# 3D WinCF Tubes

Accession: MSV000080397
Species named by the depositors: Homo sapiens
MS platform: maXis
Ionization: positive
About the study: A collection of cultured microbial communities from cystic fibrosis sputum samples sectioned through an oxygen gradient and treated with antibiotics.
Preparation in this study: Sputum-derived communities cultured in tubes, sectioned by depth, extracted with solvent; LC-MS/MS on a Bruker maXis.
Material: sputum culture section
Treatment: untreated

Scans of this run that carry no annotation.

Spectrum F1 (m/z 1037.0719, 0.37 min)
938.706  61,
936.223  63,
923.003  102,
922.008  612,
632.384  74,
176.118  60,
175.121  106,
118.090  53,
117.074  58,
116.070  999,
112.896  59,
90.124  58

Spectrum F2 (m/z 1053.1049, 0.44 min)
924.021  127,
923.105  50,
923.010  244,
922.013  999,
852.799  70,
204.051  54,
175.117  47,
132.100  113

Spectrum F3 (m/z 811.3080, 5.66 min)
792.203  69,
710.268  67,
707.019  49,
698.797  51,
694.652  51,
678.852  48,
654.779  50,
648.831  57,
541.130  66,
526.137  66,
483.066  53,
478.198  60,
436.929  52,
427.132  102,
426.195  79,
426.138  290,
425.208  44,
425.137  999,
424.041  45,
422.728  61,
422.446  51,
409.267  47,
398.871  60,
379.159  48,
342.046  52,
339.672  69,
307.144  53,
300.877  49,
299.139  66,
298.874  68,
264.885  64,
257.097  59,
246.861  50,
184.071  75,
146.981  76,
135.003  74

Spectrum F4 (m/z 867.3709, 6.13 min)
455.169  139,
454.171  296,
453.167  999,
437.190  20

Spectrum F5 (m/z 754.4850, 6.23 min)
691.397  86,
660.069  118,
651.061  86,
636.013  86,
613.546  88,
601.137  114,
600.713  90,
598.961  80,
594.236  80,
584.181  82,
573.059  108,
563.185  80,
506.306  84,
500.971  78,
490.033  82,
469.328  84,
456.035  80,
446.928  82,
439.198  186,
438.198  192,
437.265  118,
437.192  999,
404.928  86,
369.215  94,
340.298  135,
339.294  84,
303.223  104,
283.108  86,
218.038  120,
212.207  94,
208.979  96,
191.999  108,
184.073  503,
150.984  170,
135.012  86,
98.986  106

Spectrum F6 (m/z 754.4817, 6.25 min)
739.439  100,
723.413  121,
711.364  123,
703.033  117,
624.009  96,
623.036  138,
607.049  104,
565.196  121,
551.285  102,
548.144  134,
517.283  98,
491.133  113,
473.082  123,
457.233  119,
440.956  98,
440.205  115,
439.196  213,
438.272  128,
438.202  310,
437.276  132,
437.190  999,
414.293  94,
389.062  104,
381.263  113,
361.275  111,
337.276  94,
334.900  134,
319.099  96,
284.061  100,
282.165  102,
270.988  91,
230.042  91,
185.072  104,
184.073  470,
173.129  138,
159.092  138

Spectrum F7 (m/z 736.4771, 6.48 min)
734.620  92,
721.095  69,
695.433  74,
660.264  67,
633.180  72,
565.816  71,
546.289  69,
532.389  69,
529.174  74,
517.374  66,
512.035  82,
473.197  84,
439.209  106,
438.293  133,
438.197  186,
437.252  96,
437.198  999,
428.070  79,
406.153  84,
400.047  103,
389.015  93,
384.742  103,
339.112  66,
338.921  74,
326.205  69,
323.947  90,
323.266  79,
321.230  74,
319.266  130,
309.857  82,
274.343  92,
268.938  101,
218.955  75,
187.030  69,
184.076  332,
86.097  95

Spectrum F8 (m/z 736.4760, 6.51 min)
733.317  52,
661.297  89,
617.344  52,
617.280  91,
605.039  65,
591.575  58,
583.058  55,
560.189  58,
542.319  62,
528.356  65,
523.228  62,
515.157  59,
499.282  52,
492.196  57,
484.093  55,
478.320  61,
476.860  55,
469.953  51,
469.156  78,
447.085  95,
441.036  74,
440.861  78,
439.197  96,
438.198  284,
437.190  999,
433.276  64,
417.127  50,
345.947  61,
323.275  50,
322.270  93,
279.022  72,
241.142  54,
184.074  241,
179.011  57,
154.975  79,
104.104  58

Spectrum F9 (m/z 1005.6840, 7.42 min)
972.715  60,
943.996  60,
940.402  73,
926.028  65,
890.279  82,
839.656  63,
821.336  85,
809.495  79,
796.590  70,
788.531  60,
761.181  58,
690.457  63,
688.390  74,
654.200  62,
627.540  58,
597.474  96,
593.360  66,
568.169  65,
546.353  300,
528.393  63,
527.296  89,
526.387  123,
526.295  95,
525.372  164,
524.368  999,
524.265  73,
520.694  65,
510.992  82,
488.297  73,
487.282  81,
404.033  70,
312.979  89,
281.118  81,
184.081  90,
140.071  100,
104.109  84

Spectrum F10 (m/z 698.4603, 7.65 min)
695.458  79,
664.473  85,
640.327  79,
638.995  96,
593.069  90,
575.469  79,
569.391  88,
560.475  83,
552.345  79,
536.492  102,
507.277  86,
496.328  155,
491.080  82,
467.199  101,
439.325  90,
410.189  86,
373.107  80,
368.146  99,
355.126  96,
354.137  94,
311.254  79,
283.954  99,
251.171  90,
222.093  82,
202.105  80,
193.122  86,
185.077  310,
184.073  999,
184.040  90,
168.061  79,
168.038  79,
164.009  94,
162.049  91,
138.061  82,
86.093  94,
84.044  102

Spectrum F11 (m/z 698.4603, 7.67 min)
664.447  180,
653.441  77,
619.196  80,
606.390  70,
561.514  77,
551.560  69,
537.333  67,
500.268  69,
495.137  63,
466.236  67,
435.347  74,
415.143  67,
411.184  66,
371.238  80,
367.201  72,
355.124  77,
348.168  65,
341.311  94,
341.127  74,
317.939  69,
297.203  87,
285.302  66,
282.112  67,
275.147  74,
269.175  77,
239.106  90,
231.129  93,
227.130  73,
224.105  65,
223.092  62,
204.086  159,
186.079  65,
185.073  149,
184.110  97,
184.074  999,
168.061  70

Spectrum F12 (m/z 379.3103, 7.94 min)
379.312  999,
377.265  46,
355.042  71,
350.766  40,
335.169  84,
332.348  59,
319.028  51,
311.181  48,
299.352  67,
285.884  87,
279.088  51,
265.279  92,
260.089  78,
255.103  46,
235.868  51,
210.970  40,
209.097  84,
199.775  70,
195.119  168,
195.099  68,
193.089  106,
189.093  68,
184.097  57,
184.078  124,
182.085  87,
156.138  56,
141.025  100,
123.085  59,
110.973  49

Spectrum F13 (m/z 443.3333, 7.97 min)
443.334  999,
440.493  105,
425.327  60,
424.368  105,
424.323  60,
408.315  103,
394.275  126,
371.760  56,
342.944  64,
331.106  99,
324.323  81,
301.202  56,
277.891  79,
237.008  82,
232.043  99,
225.035  139,
224.993  96,
217.044  73,
198.969  111,
192.052  49,
186.128  122,
184.073  114,
182.101  84,
178.134  67,
168.038  99,
152.049  88,
142.948  111,
135.005  101,
122.037  90,
104.110  97,
100.037  67,
93.069  107,
89.034  139

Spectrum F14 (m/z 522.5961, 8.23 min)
522.595  999,
520.590  110,
506.392  83,
478.329  110,
465.246  152,
456.023  103,
442.452  110,
426.238  85,
400.206  130,
392.402  105,
382.904  107,
379.254  107,
375.830  130,
361.355  141,
360.328  105,
351.213  110,
349.193  121,
339.295  98,
334.799  123,
333.284  85,
331.084  87,
327.193  94,
323.318  125,
311.262  105,
279.889  98,
270.282  96,
270.050  87,
268.951  96,
247.074  114,
231.178  83,
223.116  94,
222.048  105,
217.079  132,
205.158  125,
184.070  217,
138.052  112

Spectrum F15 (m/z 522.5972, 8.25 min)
522.598  999,
520.274  81,
490.460  53,
484.347  134,
478.189  155,
475.325  87,
473.420  62,
419.175  53,
418.033  68,
416.275  57,
398.271  94,
397.387  122,
396.880  83,
393.391  75,
378.304  85,
370.163  128,
360.339  115,
339.294  102,
337.196  66,
335.250  98,
334.322  107,
333.204  87,
313.264  77,
306.173  87,
285.991  98,
264.273  70,
247.086  85,
239.158  83,
229.001  60,
212.117  89,
184.073  70,
173.100  106,
171.085  94,
165.065  92,
125.000  98,
121.067  74

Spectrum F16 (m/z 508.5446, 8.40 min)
508.542  999,
506.325  96,
491.456  129,
491.389  119,
490.284  99,
480.871  99,
369.330  99,
369.242  99,
368.387  113,
352.350  122,
338.344  108,
331.218  99,
313.196  186,
297.145  142,
293.152  101,
285.288  115,
284.303  145,
260.169  106,
256.307  225,
256.265  223,
254.284  124,
236.922  142,
235.124  124,
215.095  92,
195.116  147,
184.070  133,
179.080  117,
176.063  140,
170.062  124,
137.064  122,
136.051  149,
134.998  124,
106.064  113,
102.095  152,
88.028  161,
86.007  119

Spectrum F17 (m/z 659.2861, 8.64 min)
659.287  999,
640.302  84,
639.308  121,
638.326  58,
637.313  66,
600.470  57,
585.249  69,
583.244  121,
582.251  108,
580.172  66,
540.446  97,
527.169  67,
527.009  78,
524.324  65,
521.506  117,
521.415  57,
500.349  60,
488.226  67,
450.289  60,
395.092  56,
391.175  83,
379.278  65,
378.018  78,
362.263  99,
302.981  60,
269.251  83,
262.155  78,
245.116  77,
233.222  69,
233.025  73,
189.061  78,
179.019  56,
170.056  65,
168.087  97,
136.072  60,
104.108  104

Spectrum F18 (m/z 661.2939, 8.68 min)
661.290  160,
659.367  30,
659.285  999,
657.389  22,
585.245  29,
584.258  22,
577.527  21,
542.898  25,
531.527  26,
524.443  20,
502.481  24,
466.843  22,
459.199  21,
385.261  22,
347.250  21,
337.025  22,
284.689  22,
208.104  22,
195.097  26,
192.104  27,
190.013  22,
184.077  51,
151.097  24,
119.091  21,
97.028  30

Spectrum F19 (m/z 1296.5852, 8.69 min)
1257.188  54,
1159.691  54,
1010.509  61,
977.942  74,
924.589  61,
847.473  56,
839.529  56,
833.653  62,
829.520  60,
814.497  56,
807.551  53,
806.275  63,
782.592  112,
728.545  51,
726.550  55,
704.395  62,
679.324  62,
678.314  78,
661.287  118,
660.433  72,
660.296  211,
659.288  999,
658.990  61,
658.789  85,
654.330  53,
645.418  67,
640.318  63,
638.314  128,
638.212  55,
637.300  54,
612.474  64,
515.039  64,
397.142  55,
347.205  80,
140.064  59,
86.095  75

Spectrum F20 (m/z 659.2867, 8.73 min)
659.289  999,
656.434  100,
639.306  105,
637.313  71,
615.547  69,
599.380  105,
593.477  78,
584.265  76,
583.245  142,
582.246  197,
542.490  75,
536.230  85,
534.193  121,
526.177  185,
521.502  91,
514.372  94,
505.265  68,
504.475  82,
502.485  101,
466.551  124,
393.080  98,
390.326  116,
338.018  119,
333.171  76,
277.209  85,
266.103  69,
265.254  98,
264.270  80,
229.145  87,
205.109  100,
186.975  112,
186.080  76,
184.070  82,
158.962  91,
136.058  80,
119.084  112

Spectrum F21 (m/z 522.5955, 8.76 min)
522.595  999,
520.526  44,
520.395  40,
506.517  57,
481.372  34,
475.225  67,
456.188  46,
425.405  44,
406.285  45,
405.288  50,
382.332  62,
381.345  41,
381.287  51,
379.240  39,
377.976  53,
368.307  34,
365.060  45,
323.965  61,
322.307  39,
315.781  32,
301.243  46,
293.272  36,
291.922  47,
270.310  50,
270.273  62,
267.271  60,
257.155  33,
220.903  61,
216.918  47,
215.092  59,
205.049  41,
184.073  53,
176.066  44,
173.100  52,
156.085  45,
105.067  67

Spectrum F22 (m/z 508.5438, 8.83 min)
508.544  999,
506.315  44,
505.291  52,
502.658  48,
492.544  53,
483.109  62,
464.526  52,
443.481  64,
437.980  50,
436.123  42,
424.433  44,
397.323  48,
387.159  44,
355.368  68,
318.173  42,
315.191  46,
284.809  44,
284.293  129,
275.883  56,
270.325  79,
268.302  53,
256.265  117,
244.944  58,
244.099  47,
242.288  60,
240.269  54,
221.977  44,
220.245  47,
216.807  45,
184.075  49,
179.080  50,
136.060  55,
124.996  45,
119.084  52,
97.099  55,
86.110  50

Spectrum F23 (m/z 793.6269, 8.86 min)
790.616  95,
749.604  84,
655.558  84,
653.547  145,
648.598  92,
613.503  95,
606.561  121,
605.546  156,
602.513  109,
495.406  120,
343.143  87,
292.299  87,
285.239  87,
266.168  93,
250.174  200,
237.162  87,
221.174  116,
207.038  87,
195.005  89,
186.077  167,
185.075  126,
184.073  999,
179.147  92,
178.124  92,
173.124  89,
164.011  84,
159.077  84,
151.092  93,
150.089  103,
142.080  110,
137.082  105,
124.999  82,
121.097  103,
111.118  84,
97.096  114,
76.893  82

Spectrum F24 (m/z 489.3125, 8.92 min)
489.312  999,
487.471  91,
486.339  69,
474.388  56,
443.319  70,
438.238  48,
429.156  75,
428.888  43,
408.170  78,
388.321  62,
387.323  50,
377.172  72,
375.255  84,
371.342  50,
357.236  41,
329.877  47,
280.125  76,
269.179  44,
258.182  75,
245.230  60,
239.084  85,
221.134  63,
208.161  70,
201.061  87,
198.801  57,
192.054  79,
169.140  85,
155.054  56,
141.072  88,
105.071  75,
103.092  91

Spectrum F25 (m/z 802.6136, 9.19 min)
799.525  64,
782.670  55,
747.486  95,
745.485  185,
744.633  60,
743.461  51,
662.618  79,
661.605  62,
660.598  86,
659.599  141,
639.528  52,
623.511  63,
622.490  64,
621.487  108,
617.507  112,
605.559  51,
503.332  57,
296.142  51,
283.998  73,
282.272  62,
281.785  55,
234.798  55,
194.999  55,
186.202  58,
185.077  245,
184.073  999,
164.019  64,
163.155  58,
146.981  157,
139.155  62,
124.997  71,
121.106  65,
104.110  65,
103.064  57,
102.049  56,
57.966  51

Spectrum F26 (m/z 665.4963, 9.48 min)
665.493  999,
663.624  215,
663.542  142,
663.485  245,
662.539  135,
649.606  215,
607.393  150,
550.488  155,
540.122  117,
531.367  137,
522.521  130,
521.508  190,
520.517  232,
509.398  157,
507.430  147,
503.493  175,
496.271  177,
495.265  117,
443.963  120,
355.233  130,
353.227  237,
345.333  120,
337.273  160,
328.752  155,
315.276  142,
311.290  117,
280.257  127,
265.270  127,
264.265  127,
242.849  137,
233.174  155,
154.127  137,
128.079  127,
120.145  155,
115.073  152,
86.097  190

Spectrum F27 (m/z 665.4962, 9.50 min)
665.496  999,
663.484  130,
646.625  95,
551.323  234,
544.942  106,
520.511  103,
509.415  97,
504.488  110,
502.485  110,
421.241  90,
409.253  166,
354.222  110,
353.228  185,
339.020  121,
323.189  119,
313.273  184,
311.318  94,
311.290  160,
283.247  110,
282.282  106,
269.244  99,
264.268  108,
263.240  94,
242.158  128,
184.074  90,
177.117  133,
160.124  131,
157.100  115,
145.100  126,
144.079  139,
140.066  92,
136.065  110,
133.104  126,
124.102  94,
105.108  112,
86.092  95

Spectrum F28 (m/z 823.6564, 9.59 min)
821.509  124,
820.551  114,
809.525  116,
764.494  143,
756.562  254,
745.473  114,
725.475  109,
697.480  139,
696.515  126,
673.416  135,
668.535  114,
640.600  164,
606.551  139,
522.388  135,
504.516  133,
468.296  120,
463.200  111,
442.332  170,
441.338  259,
425.320  120,
424.325  175,
423.322  662,
415.234  135,
341.312  133,
315.195  111,
313.169  118,
305.984  191,
264.268  118,
239.232  116,
186.079  141,
184.074  999,
164.009  133,
162.988  105,
156.130  109,
146.984  116,
125.127  139

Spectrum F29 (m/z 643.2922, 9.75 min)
643.295  999,
641.450  97,
640.674  105,
640.594  92,
599.511  91,
568.254  72,
567.264  109,
495.292  142,
475.498  160,
453.143  97,
387.241  81,
370.328  97,
353.265  87,
337.163  84,
322.164  79,
305.172  84,
255.210  102,
252.095  91,
247.124  92,
226.038  79,
225.053  71,
223.063  86,
205.120  120,
190.021  87,
184.070  89,
177.109  86,
173.079  81,
171.064  81,
153.051  79,
149.131  99,
149.020  82,
143.010  81,
142.025  91,
136.086  133,
135.120  95,
109.099  92

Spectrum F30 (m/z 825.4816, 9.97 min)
825.473  150,
822.019  65,
780.553  69,
768.575  72,
763.557  74,
757.546  106,
756.550  102,
736.496  65,
701.690  63,
696.545  64,
687.637  72,
686.847  64,
685.279  67,
648.471  66,
642.689  74,
641.122  67,
573.491  99,
527.342  77,
469.229  66,
323.253  76,
306.982  212,
305.981  658,
277.179  70,
263.244  80,
236.066  78,
224.174  81,
205.898  63,
194.999  72,
185.075  119,
184.073  999,
164.006  63,
146.982  116,
121.099  79,
108.084  87,
102.091  91,
86.095  69

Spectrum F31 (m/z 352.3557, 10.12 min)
320.329  70,
320.144  81,
296.155  67,
289.146  72,
286.126  80,
278.132  57,
272.148  95,
268.129  51,
265.271  130,
264.305  104,
264.269  371,
249.071  80,
229.136  57,
227.193  72,
222.214  58,
219.870  61,
208.198  72,
199.121  81,
185.107  98,
185.075  49,
184.073  999,
175.141  126,
150.065  60,
148.086  51,
139.136  95,
129.091  64,
126.004  115,
124.998  257,
124.081  84,
104.105  112,
98.984  106,
97.106  113,
95.068  80,
94.076  87,
93.065  86,
86.097  127

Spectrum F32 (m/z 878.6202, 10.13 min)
860.608  371,
812.512  148,
807.555  145,
749.503  165,
742.550  143,
725.547  133,
699.558  175,
698.544  369,
578.518  136,
575.515  192,
562.251  138,
556.543  143,
542.476  150,
537.500  352,
536.504  725,
519.497  238,
518.491  999,
506.494  298,
430.268  141,
349.334  148,
306.984  444,
305.983  757,
286.179  145,
286.115  133,
283.997  204,
283.010  136,
268.008  284,
265.274  199,
264.270  233,
250.988  131,
219.149  145,
157.123  167,
135.099  141,
115.077  160,
97.057  175,
88.905  143

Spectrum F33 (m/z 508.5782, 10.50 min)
508.574  999,
506.598  56,
505.530  88,
505.449  74,
494.546  52,
493.441  52,
492.553  56,
467.239  50,
464.531  90,
454.980  50,
446.371  80,
446.094  73,
441.157  71,
422.349  52,
395.354  56,
382.337  52,
366.406  65,
287.096  59,
285.298  91,
284.334  50,
284.289  113,
282.318  58,
266.178  62,
264.022  57,
258.278  50,
256.267  119,
255.286  64,
254.289  63,
203.771  75,
194.135  63,
175.031  73,
126.065  70,
124.084  77,
107.086  80,
88.079  91,
82.067  58

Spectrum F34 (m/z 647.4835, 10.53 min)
647.482  999,
645.519  120,
645.482  232,
645.307  107,
644.468  95,
605.366  86,
592.518  90,
579.014  116,
571.338  107,
519.257  99,
509.380  112,
509.214  97,
508.362  88,
484.338  86,
392.296  95,
391.241  112,
389.329  88,
375.202  103,
370.263  103,
340.761  107,
335.225  183,
335.162  88,
326.212  114,
304.325  140,
300.292  95,
282.269  135,
277.143  131,
265.267  114,
264.269  135,
262.248  161,
252.278  86,
249.178  86,
231.190  88,
205.192  90,
172.116  118,
125.091  101

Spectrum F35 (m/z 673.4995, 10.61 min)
673.500  999,
670.622  107,
670.462  111,
639.513  109,
617.516  156,
583.518  103,
563.487  115,
559.399  105,
500.887  111,
487.256  107,
447.770  111,
415.298  113,
383.347  103,
375.298  109,
369.341  127,
339.286  103,
336.229  105,
333.211  113,
332.344  117,
331.106  115,
313.288  117,
312.034  130,
311.300  105,
284.176  127,
279.228  152,
264.267  136,
244.845  130,
243.925  111,
196.103  142,
193.114  101,
184.094  103,
177.112  144,
166.098  113,
141.099  136,
109.084  134,
80.946  103

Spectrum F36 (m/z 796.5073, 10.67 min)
794.526  164,
793.576  117,
740.545  245,
739.552  339,
738.552  999,
738.234  119,
737.480  145,
727.563  192,
726.549  121,
725.555  251,
699.512  128,
668.480  130,
634.550  113,
628.636  109,
613.472  141,
606.545  113,
517.505  119,
440.347  115,
417.281  132,
405.196  134,
393.316  124,
387.213  162,
364.194  113,
341.311  113,
339.895  253,
233.172  119,
204.057  143,
200.855  164,
192.010  113,
185.075  149,
184.072  407,
165.087  164,
164.004  126,
102.073  128,
86.097  136,
79.052  113

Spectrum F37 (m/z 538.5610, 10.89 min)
536.686  105,
536.613  581,
536.488  191,
534.233  81,
530.326  124,
492.565  92,
487.821  94,
478.543  97,
436.463  99,
377.171  117,
337.290  103,
311.289  94,
310.313  87,
299.306  78,
285.081  87,
284.284  101,
283.348  129,
283.284  161,
282.920  94,
282.321  106,
282.278  999,
281.300  133,
278.219  110,
271.273  106,
266.280  101,
264.259  138,
257.776  112,
255.109  94,
254.252  97,
239.102  87,
187.029  90,
176.065  122,
175.030  103,
162.995  119,
142.946  97,
89.060  106

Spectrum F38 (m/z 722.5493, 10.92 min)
722.555  999,
721.028  100,
718.580  108,
679.454  122,
667.478  251,
666.477  724,
627.527  158,
606.568  128,
605.547  110,
587.524  116,
577.514  168,
576.507  108,
544.374  102,
543.495  207,
542.483  487,
538.578  100,
521.504  112,
454.320  106,
443.253  104,
439.286  100,
429.340  108,
314.273  114,
309.230  104,
266.264  118,
248.174  100,
233.027  104,
191.129  112,
184.072  325,
175.035  126,
174.055  104,
147.007  148,
146.982  175,
125.080  132,
124.997  140,
124.017  98,
121.103  146

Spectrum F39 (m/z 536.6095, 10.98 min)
536.611  853,
534.578  201,
497.431  147,
493.669  115,
489.509  124,
480.574  129,
475.298  113,
449.259  110,
434.194  117,
415.261  153,
399.367  106,
396.420  108,
395.179  108,
394.219  117,
353.354  144,
334.322  126,
301.215  106,
299.309  246,
284.344  248,
283.282  293,
282.280  999,
281.300  282,
270.321  129,
265.276  131,
263.163  108,
254.277  126,
249.165  140,
240.278  151,
229.127  129,
215.107  135,
201.969  131,
199.991  110,
177.127  120,
173.095  126,
164.118  140,
109.103  153

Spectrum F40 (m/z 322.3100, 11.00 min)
322.310  999,
320.171  97,
319.166  64,
308.091  73,
278.145  104,
264.242  61,
239.102  77,
238.279  33,
238.113  60,
221.095  54,
220.003  78,
213.152  76,
203.140  65,
196.166  62,
194.142  33,
175.146  68,
175.093  74,
154.122  88,
140.105  74,
126.091  90,
124.076  102,
121.088  58,
110.060  84,
107.089  72,
98.060  73,
97.049  72,
62.899  39
